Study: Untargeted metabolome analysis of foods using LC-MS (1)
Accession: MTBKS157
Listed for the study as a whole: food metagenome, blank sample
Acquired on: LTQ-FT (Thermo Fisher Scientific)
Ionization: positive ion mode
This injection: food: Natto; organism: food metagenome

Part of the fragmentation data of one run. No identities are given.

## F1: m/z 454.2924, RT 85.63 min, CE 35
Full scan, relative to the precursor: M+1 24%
313.3331, 416;
393.1766, 41;
436.2200, 999

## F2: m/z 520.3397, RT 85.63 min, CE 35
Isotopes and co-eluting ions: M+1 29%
184.0091, 678;
185.0832, 47;
502.4399, 999;
503.4891, 337

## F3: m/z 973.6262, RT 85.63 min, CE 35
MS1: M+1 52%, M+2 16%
269.0717, 506;
480.1986, 978;
837.1613, 999;
868.7382, 603;
912.2927, 310

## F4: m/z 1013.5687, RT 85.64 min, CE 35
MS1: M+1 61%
454.2674, 503;
455.1240, 556;
502.4745, 701;
538.5978, 502;
659.5572, 325;
688.1479, 363;
700.8224, 391;
737.4659, 268;
741.6351, 353;
753.5002, 262;
787.3521, 296;
879.7494, 557;
900.1733, 273;
939.7971, 670;
942.3217, 331;
978.5487, 999;
994.8766, 999;
995.9722, 364

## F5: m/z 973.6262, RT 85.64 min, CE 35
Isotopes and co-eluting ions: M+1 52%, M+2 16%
454.4231, 307;
520.5367, 237;
551.3475, 650;
590.4120, 422;
637.5135, 250;
643.5832, 674;
689.3485, 490;
692.8506, 333;
742.8212, 207;
776.3199, 227;
785.2519, 245;
841.0244, 433;
843.7231, 406;
857.7342, 452;
867.4511, 387;
888.5858, 307;
944.8314, 353;
956.2885, 999

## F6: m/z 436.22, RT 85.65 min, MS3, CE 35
282.3768, 63;
313.4324, 29;
393.1590, 999;
418.4229, 65

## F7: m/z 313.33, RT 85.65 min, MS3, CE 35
92.8979, 52;
94.8930, 247;
96.9442, 175;
98.6789, 83;
102.8174, 58;
108.8998, 414;
111.0481, 131;
123.0626, 198;
124.9790, 107;
151.2644, 63;
162.9385, 50;
165.2465, 191;
173.2320, 55;
215.1938, 74;
237.2561, 52;
239.0926, 644;
257.2137, 999;
295.3521, 71

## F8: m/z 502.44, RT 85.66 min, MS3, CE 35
162.8906, 29;
307.3281, 31;
443.2959, 999;
444.2992, 96

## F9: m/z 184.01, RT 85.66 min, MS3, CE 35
59.8596, 91;
85.9248, 999;
124.9141, 429;
166.0134, 80

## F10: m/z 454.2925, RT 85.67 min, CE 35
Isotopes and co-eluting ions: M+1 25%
313.3224, 422;
393.3217, 47;
436.2143, 999

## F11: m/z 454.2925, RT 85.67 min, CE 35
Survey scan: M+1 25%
313.3333, 446;
314.3344, 336;
393.2245, 41;
394.2551, 33;
436.2345, 999;
437.2130, 826

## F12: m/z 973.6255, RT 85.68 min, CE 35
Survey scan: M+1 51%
435.6542, 453;
514.1573, 678;
520.3307, 761;
585.9399, 289;
627.3580, 451;
671.5561, 474;
675.2099, 367;
798.6146, 513;
883.5031, 432;
891.6229, 586;
907.7545, 564;
909.7264, 440;
912.4059, 594;
913.5946, 654;
929.5094, 345;
954.5247, 492;
955.6013, 999;
965.6076, 675

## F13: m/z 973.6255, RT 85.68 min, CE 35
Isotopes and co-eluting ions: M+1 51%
313.0314, 113;
498.2299, 51;
580.4185, 130;
583.0875, 215;
643.0208, 254;
659.6848, 96;
674.7573, 89;
690.7116, 135;
704.2291, 329;
723.4026, 126;
771.8123, 249;
819.0404, 999;
854.6370, 161;
860.5952, 81;
956.7137, 360

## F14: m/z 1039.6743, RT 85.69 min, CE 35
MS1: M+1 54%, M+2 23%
502.4446, 403;
520.3972, 999;
534.4866, 93;
554.2818, 33;
573.3970, 29;
644.4246, 35;
679.8751, 56;
685.4490, 183;
686.4875, 159;
703.3690, 147;
811.2087, 36;
852.2880, 30;
889.6757, 25;
890.6069, 60;
908.6200, 109;
992.8560, 32;
1020.6819, 90;
1021.6833, 226

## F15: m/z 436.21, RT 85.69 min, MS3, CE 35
282.4211, 60;
393.2329, 999;
418.3695, 64

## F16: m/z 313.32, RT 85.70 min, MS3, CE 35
93.1973, 47;
94.9846, 166;
96.9534, 89;
98.7771, 118;
103.0112, 35;
109.0154, 275;
111.0557, 64;
123.0396, 79;
124.9207, 48;
137.3648, 255;
151.1030, 45;
159.0980, 51;
165.0322, 55;
221.2447, 101;
238.9688, 486;
239.5945, 113;
257.3135, 999;
297.1432, 69

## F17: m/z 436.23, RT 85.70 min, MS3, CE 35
282.3142, 120;
313.4067, 21;
393.1750, 999;
418.3924, 50

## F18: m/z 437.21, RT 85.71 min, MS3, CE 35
282.4619, 41;
283.3191, 34;
338.2751, 37;
339.6895, 57;
393.1876, 794;
394.1429, 999;
414.2237, 29;
418.4030, 145;
419.5420, 56

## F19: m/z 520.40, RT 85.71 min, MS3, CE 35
183.9419, 999;
502.4098, 987;
503.0207, 100

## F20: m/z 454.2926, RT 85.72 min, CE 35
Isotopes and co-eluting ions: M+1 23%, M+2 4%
313.3201, 423;
393.1770, 43;
436.2361, 999;
437.1880, 225

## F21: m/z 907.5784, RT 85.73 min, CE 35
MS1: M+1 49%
313.3463, 131;
436.2412, 164;
454.2480, 999;
845.8079, 22;
888.8167, 24

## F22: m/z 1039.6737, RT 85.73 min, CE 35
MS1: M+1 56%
502.4906, 328;
520.3380, 999;
534.3890, 63;
580.4004, 46;
667.5315, 47;
679.4675, 33;
685.4066, 280;
686.3879, 93;
703.3560, 130;
889.4288, 50;
890.4869, 34;
907.5848, 133;
908.4965, 64;
925.5459, 64;
980.3145, 46;
1003.6663, 28;
1020.5465, 229;
1021.5820, 220

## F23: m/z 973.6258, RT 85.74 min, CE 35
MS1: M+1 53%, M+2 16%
406.1949, 56;
420.8158, 318;
581.7748, 219;
585.1014, 93;
631.1815, 131;
711.0607, 119;
717.9619, 114;
746.6166, 196;
753.4625, 254;
762.0062, 207;
813.6578, 78;
815.4179, 310;
832.9322, 439;
836.7488, 220;
874.3260, 270;
903.0370, 152;
952.9047, 479;
956.6074, 999

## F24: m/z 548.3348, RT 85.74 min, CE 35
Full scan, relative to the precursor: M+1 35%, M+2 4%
212.0540, 53;
337.3902, 464;
530.3254, 999

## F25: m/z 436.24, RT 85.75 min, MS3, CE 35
282.3901, 47;
393.1382, 999;
418.3078, 85

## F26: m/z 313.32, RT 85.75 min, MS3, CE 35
88.5622, 53;
94.9567, 103;
98.4978, 64;
108.9642, 331;
122.9808, 160;
127.0610, 122;
131.1112, 60;
136.9149, 105;
139.1992, 49;
143.0712, 57;
151.0216, 137;
164.9938, 195;
171.0824, 53;
187.3088, 43;
219.3179, 83;
221.3455, 38;
239.0304, 605;
257.2628, 999

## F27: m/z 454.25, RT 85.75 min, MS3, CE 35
313.3261, 737;
393.3337, 30;
436.1857, 999

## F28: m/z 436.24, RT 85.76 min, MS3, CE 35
393.3699, 999

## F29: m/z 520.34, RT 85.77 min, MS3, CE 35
184.0203, 716;
502.5430, 999

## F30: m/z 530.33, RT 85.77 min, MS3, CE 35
245.1005, 126;
263.4080, 513;
302.2601, 74;
363.4230, 68;
385.4330, 147;
418.4382, 43;
433.9255, 49;
443.3708, 267;
494.2972, 392;
511.8394, 671;
512.5672, 999

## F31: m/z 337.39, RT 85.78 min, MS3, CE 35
109.0816, 435;
122.9643, 282;
133.0594, 475;
135.1196, 830;
137.2314, 442;
146.9417, 265;
153.1485, 213;
161.1495, 251;
175.1824, 505;
179.2418, 471;
185.1548, 347;
189.0599, 999;
193.0403, 262;
205.3151, 303;
263.3841, 915;
277.2989, 300;
301.4688, 273;
319.3027, 885

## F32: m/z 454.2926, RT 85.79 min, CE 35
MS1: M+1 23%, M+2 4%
313.3414, 412;
314.3333, 30;
393.2387, 37;
436.2240, 999;
437.2273, 111

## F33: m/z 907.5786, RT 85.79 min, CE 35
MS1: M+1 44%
313.2501, 170;
436.2039, 221;
454.2149, 999;
888.5204, 31

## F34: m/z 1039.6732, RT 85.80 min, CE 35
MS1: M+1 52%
502.5209, 465;
520.4250, 999;
534.4862, 81;
536.2595, 58;
667.4187, 51;
685.4303, 415;
686.5211, 134;
697.4755, 49;
703.3399, 181;
793.4032, 48;
810.4705, 38;
826.6571, 39;
889.5483, 44;
907.5670, 129;
908.5781, 107;
925.2770, 61;
1020.6549, 351;
1021.6245, 249

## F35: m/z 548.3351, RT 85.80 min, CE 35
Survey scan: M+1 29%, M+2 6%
212.1331, 68;
337.3792, 603;
530.3475, 999

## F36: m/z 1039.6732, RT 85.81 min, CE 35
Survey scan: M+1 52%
502.4467, 390;
503.5182, 135;
520.2946, 999;
521.3861, 476;
534.2947, 80;
535.3672, 30;
555.3661, 27;
598.8466, 29;
685.5513, 80;
686.4470, 114;
687.5801, 56;
703.2933, 155;
704.3957, 75;
907.5375, 50;
908.4011, 68;
1003.6720, 38;
1021.7230, 182;
1022.6288, 50

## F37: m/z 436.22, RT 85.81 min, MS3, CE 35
282.4531, 31;
393.1758, 999;
418.3849, 110

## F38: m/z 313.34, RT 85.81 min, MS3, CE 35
95.0133, 348;
96.9277, 104;
108.9535, 252;
117.2123, 41;
122.8664, 199;
124.8438, 86;
136.9444, 165;
138.9310, 50;
141.1693, 64;
151.1521, 111;
157.2504, 40;
162.8907, 68;
177.3657, 29;
179.2553, 60;
201.0139, 49;
221.4059, 95;
239.1616, 452;
257.3204, 999

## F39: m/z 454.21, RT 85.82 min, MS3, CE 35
313.3182, 439;
393.2727, 23;
436.1947, 999

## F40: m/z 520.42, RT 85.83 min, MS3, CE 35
184.0883, 713;
502.4287, 999

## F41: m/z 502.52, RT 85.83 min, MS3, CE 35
199.3718, 26;
231.2278, 91;
307.4723, 125;
443.3668, 999;
487.0213, 37

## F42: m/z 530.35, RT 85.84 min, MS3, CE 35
154.8239, 155;
250.1151, 186;
263.0986, 238;
512.6796, 999

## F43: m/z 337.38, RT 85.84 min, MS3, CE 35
104.8275, 619;
109.0742, 281;
121.1329, 999;
131.0044, 244;
147.0435, 308;
153.0173, 204;
160.8525, 211;
163.2883, 755;
175.2200, 735;
177.3520, 530;
200.9118, 239;
203.5344, 228;
219.1141, 200;
237.3275, 327;
245.3160, 553;
263.1498, 657;
283.5887, 200;
319.4167, 257

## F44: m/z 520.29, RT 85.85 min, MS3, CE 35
184.0687, 691;
502.4517, 999

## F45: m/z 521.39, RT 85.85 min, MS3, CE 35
184.1255, 828;
184.9932, 140;
294.7385, 23;
503.4234, 999

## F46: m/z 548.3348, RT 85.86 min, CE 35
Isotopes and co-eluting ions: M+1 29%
212.0846, 56;
530.3248, 999

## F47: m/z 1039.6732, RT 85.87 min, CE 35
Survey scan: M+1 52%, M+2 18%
502.4229, 302;
503.4443, 179;
520.2927, 999;
521.3816, 383;
534.5001, 54;
535.3333, 22;
581.4047, 25;
685.4902, 48;
686.4835, 137;
703.3137, 176;
704.3481, 104;
890.9333, 21;
908.4603, 127;
926.4802, 21;
927.5198, 40;
1003.8933, 26;
1021.6187, 116;
1022.6863, 102

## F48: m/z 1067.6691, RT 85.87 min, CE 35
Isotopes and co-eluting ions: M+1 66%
496.4251, 286;
522.5734, 115;
529.6571, 253;
645.1171, 114;
677.5991, 308;
685.2517, 259;
710.5270, 138;
806.6238, 438;
835.6028, 335;
890.0475, 184;
908.2714, 195;
920.9093, 223;
1003.7070, 391;
1020.7449, 999;
1033.8384, 357;
1039.2954, 331;
1048.7114, 130;
1049.8340, 296

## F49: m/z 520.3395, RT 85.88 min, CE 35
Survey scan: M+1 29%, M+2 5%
183.9994, 332;
185.0173, 170;
186.0975, 116;
502.4756, 25;
504.4135, 999

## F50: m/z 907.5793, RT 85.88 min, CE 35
313.3501, 156;
436.1911, 168;
454.1829, 999;
454.8299, 28;
775.9737, 21;
888.9405, 59

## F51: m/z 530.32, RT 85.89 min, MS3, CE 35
204.8698, 74;
244.9772, 199;
337.4290, 164;
411.3973, 399;
431.3903, 84;
457.9387, 65;
511.9839, 144;
512.5989, 999

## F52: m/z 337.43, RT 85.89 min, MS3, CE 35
107.1734, 293;
109.0188, 444;
125.1513, 382;
132.9994, 314;
135.0566, 332;
137.0923, 463;
147.1973, 342;
153.0417, 505;
177.1451, 283;
189.1050, 360;
245.3322, 642;
261.6104, 491;
263.2381, 720;
265.3060, 357;
277.4518, 999;
283.3416, 308;
293.5814, 295;
319.3832, 665

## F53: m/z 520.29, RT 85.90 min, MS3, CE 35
183.9726, 641;
502.4892, 999

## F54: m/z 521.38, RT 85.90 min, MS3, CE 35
183.9931, 506;
185.1461, 270;
503.4929, 999

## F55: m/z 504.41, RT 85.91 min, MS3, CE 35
163.0526, 53;
180.9726, 27;
189.0934, 49;
263.1912, 37;
444.6461, 745;
445.4442, 999

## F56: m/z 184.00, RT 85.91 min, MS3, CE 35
59.9947, 106;
85.9864, 999;
124.9008, 557;
166.1200, 212

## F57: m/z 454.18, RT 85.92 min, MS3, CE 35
313.3809, 376;
393.2923, 62;
436.2340, 999

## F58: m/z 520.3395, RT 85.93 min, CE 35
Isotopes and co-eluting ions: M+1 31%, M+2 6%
184.0178, 742;
502.4121, 999

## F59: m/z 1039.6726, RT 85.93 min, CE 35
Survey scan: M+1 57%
502.4609, 278;
503.5049, 160;
520.3127, 999;
521.4145, 424;
534.4097, 68;
535.3953, 33;
685.4867, 39;
686.3968, 109;
703.4365, 120;
704.5393, 51;
908.5170, 35;
980.6400, 30;
981.5945, 40;
1021.6062, 86;
1022.7628, 33

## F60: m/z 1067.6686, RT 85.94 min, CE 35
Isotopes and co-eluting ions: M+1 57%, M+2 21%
466.3987, 186;
574.3525, 868;
646.5958, 206;
674.3000, 214;
677.2653, 260;
726.4800, 183;
731.0541, 358;
781.7268, 378;
823.5946, 159;
845.4014, 372;
921.4968, 278;
989.0815, 550;
1023.7185, 295;
1030.6672, 186;
1039.2776, 812;
1041.8607, 297;
1046.2770, 999;
1049.9270, 669
